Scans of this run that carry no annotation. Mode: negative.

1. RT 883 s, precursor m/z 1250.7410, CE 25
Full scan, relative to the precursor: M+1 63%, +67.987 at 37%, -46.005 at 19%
High (> 33 %): 112.9850
Mid (8–33 %): 174.9543	180.9722	242.9448

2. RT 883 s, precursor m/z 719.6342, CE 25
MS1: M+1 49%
High (> 33 %): 84.0086	142.0571	216.2310
Mid (8–33 %): 380.4178

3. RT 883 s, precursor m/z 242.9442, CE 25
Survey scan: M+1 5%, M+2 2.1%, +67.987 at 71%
High (> 33 %): 174.9559
Mid (8–33 %): 146.9608
Low (≤ 8 %): 148.9562	189.0081

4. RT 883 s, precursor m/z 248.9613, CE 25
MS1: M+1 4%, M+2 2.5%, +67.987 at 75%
High (> 33 %): 112.9849
Low (≤ 8 %): 180.9098	180.9735

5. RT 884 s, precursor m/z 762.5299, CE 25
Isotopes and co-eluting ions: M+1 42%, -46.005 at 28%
High (> 33 %): 126.9044
Mid (8–33 %): 112.9847	253.2190	255.2336	301.9503	702.5461
Low (≤ 8 %): 433.2174

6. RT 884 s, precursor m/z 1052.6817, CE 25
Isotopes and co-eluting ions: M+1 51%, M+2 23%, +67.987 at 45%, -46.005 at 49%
High (> 33 %): 112.9850
Low (≤ 8 %): 83.9490	161.9947	180.9739	214.8498	216.7458	331.6893	520.7589

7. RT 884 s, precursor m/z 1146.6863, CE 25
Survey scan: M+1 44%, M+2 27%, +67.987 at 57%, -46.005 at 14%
High (> 33 %): 112.9849
Mid (8–33 %): 180.9731	248.9609
Low (≤ 8 %): 82.9661	217.7876	438.2088	721.3436	1059.8098

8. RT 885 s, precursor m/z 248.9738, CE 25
High (> 33 %): 112.9849	248.9740
Low (≤ 8 %): 180.9101	180.9722

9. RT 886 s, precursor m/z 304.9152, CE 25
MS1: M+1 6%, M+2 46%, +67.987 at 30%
High (> 33 %): 174.9559
Mid (8–33 %): 146.9608
Low (≤ 8 %): 248.9239	276.9206	304.9159

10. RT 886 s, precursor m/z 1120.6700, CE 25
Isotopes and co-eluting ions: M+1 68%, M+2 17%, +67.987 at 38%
High (> 33 %): 112.9850
Low (≤ 8 %): 76.0404	180.9738	248.9626	253.0227	306.7764	398.0444	405.7198	512.1776	624.0363

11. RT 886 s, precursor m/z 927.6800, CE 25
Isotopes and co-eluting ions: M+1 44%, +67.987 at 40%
High (> 33 %): 112.9851
Mid (8–33 %): 215.9400
Low (≤ 8 %): 75.5308	80.5890	144.3314	300.6343	618.5210

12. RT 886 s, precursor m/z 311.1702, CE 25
High (> 33 %): 174.9559
Mid (8–33 %): 146.9608	311.1691
Low (≤ 8 %): 223.0402	241.0517	242.9448

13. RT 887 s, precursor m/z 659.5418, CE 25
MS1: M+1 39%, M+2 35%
High (> 33 %): 233.9971	301.8948

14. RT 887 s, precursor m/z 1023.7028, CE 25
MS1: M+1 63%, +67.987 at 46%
High (> 33 %): 112.9850
Mid (8–33 %): 180.9730	827.7033
Low (≤ 8 %): 99.9594	281.2491	303.7036	419.1521	652.1827	781.5353	955.7604

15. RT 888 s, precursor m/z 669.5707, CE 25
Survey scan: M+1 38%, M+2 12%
High (> 33 %): 75.2058	111.6805	147.3141	205.5148	218.2220	276.1078	511.0298

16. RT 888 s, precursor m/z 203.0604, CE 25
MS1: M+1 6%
High (> 33 %): 161.0129
Mid (8–33 %): 114.9381	118.9659	203.0603
Low (≤ 8 %): 99.9246	107.9459	113.0598	115.9202	134.9761	146.9604	156.9991	158.9975	160.8927	175.0651	199.2304	201.0453

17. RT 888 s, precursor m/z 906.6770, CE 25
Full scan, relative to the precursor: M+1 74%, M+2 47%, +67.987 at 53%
High (> 33 %): 281.2495	856.6832
Mid (8–33 %): 303.2340	367.3586
Low (≤ 8 %): 172.2023	197.8390	255.2339	395.3893	637.3734	654.3369	701.4885	860.7684

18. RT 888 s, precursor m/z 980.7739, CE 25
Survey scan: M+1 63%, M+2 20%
High (> 33 %): 281.2495
Mid (8–33 %): 253.2171	980.7722
Low (≤ 8 %): 112.9847	130.8690	170.1137	173.2125	248.1992	255.2324	283.2631	301.9480	375.8704	470.0563	610.6494	904.2612

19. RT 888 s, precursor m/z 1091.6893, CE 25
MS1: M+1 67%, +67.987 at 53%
High (> 33 %): 112.9849
Mid (8–33 %): 180.9731
Low (≤ 8 %): 194.8064	217.7962	248.9609	636.9116	870.3583

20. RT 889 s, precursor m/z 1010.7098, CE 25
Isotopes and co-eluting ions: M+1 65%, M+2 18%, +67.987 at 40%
High (> 33 %): 112.9850
Low (≤ 8 %): 169.0163	271.7109	281.2527	295.3110	783.8863	984.2946

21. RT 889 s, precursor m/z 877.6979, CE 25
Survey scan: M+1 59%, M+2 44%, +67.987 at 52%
High (> 33 %): 827.7045
Mid (8–33 %): 78.9582	168.0424
Low (≤ 8 %): 115.9950

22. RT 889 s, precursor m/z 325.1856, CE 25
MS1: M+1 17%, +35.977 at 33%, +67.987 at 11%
High (> 33 %): 325.1850
Mid (8–33 %): 189.0080
Low (≤ 8 %): 213.9877

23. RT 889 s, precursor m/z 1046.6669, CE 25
High (> 33 %): 174.9557
Mid (8–33 %): 146.9610	1000.7695
Low (≤ 8 %): 89.0237	101.0239	101.9834	118.9660	179.0568	235.0150	260.9777	317.0870	534.4963	571.8951	598.8093	671.6316

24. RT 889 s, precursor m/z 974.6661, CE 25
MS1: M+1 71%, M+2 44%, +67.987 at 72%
High (> 33 %): 102.9561	303.2349
Mid (8–33 %): 104.0737	110.9337	113.8780	177.9070	301.9043	373.8227	625.5002
Low (≤ 8 %): 78.0275

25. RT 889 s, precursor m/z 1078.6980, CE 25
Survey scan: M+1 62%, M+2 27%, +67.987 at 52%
High (> 33 %): 112.9849
Mid (8–33 %): 180.9723	419.0650
Low (≤ 8 %): 94.0612	761.9800

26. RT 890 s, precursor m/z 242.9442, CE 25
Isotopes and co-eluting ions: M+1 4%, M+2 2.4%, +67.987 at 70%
High (> 33 %): 174.9559
Mid (8–33 %): 146.9608
Low (≤ 8 %): 148.9562	189.0076

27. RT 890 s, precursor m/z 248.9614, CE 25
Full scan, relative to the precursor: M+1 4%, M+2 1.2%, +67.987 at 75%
High (> 33 %): 112.9849
Low (≤ 8 %): 180.9103	180.9730

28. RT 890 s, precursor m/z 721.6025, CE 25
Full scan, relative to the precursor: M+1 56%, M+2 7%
High (> 33 %): 83.7939	111.1503	131.0275	135.5472	214.3965	214.4190	215.3961	233.4676	419.5541	608.9925

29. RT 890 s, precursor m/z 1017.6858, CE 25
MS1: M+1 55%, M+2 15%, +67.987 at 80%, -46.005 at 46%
High (> 33 %): 174.9560
Mid (8–33 %): 146.9608	301.9054
Low (≤ 8 %): 154.9489	156.9022	170.1846	398.3070	436.7181	813.6393

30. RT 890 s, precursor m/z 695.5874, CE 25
High (> 33 %): 270.8188	279.1776	315.9976	649.6361

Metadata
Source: Homo sapiens
MS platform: ABI Sciex 6600 TripleTOF
Genotype: circLARP2 knockout
Strain: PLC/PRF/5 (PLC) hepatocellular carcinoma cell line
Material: Cultured cells
Sample: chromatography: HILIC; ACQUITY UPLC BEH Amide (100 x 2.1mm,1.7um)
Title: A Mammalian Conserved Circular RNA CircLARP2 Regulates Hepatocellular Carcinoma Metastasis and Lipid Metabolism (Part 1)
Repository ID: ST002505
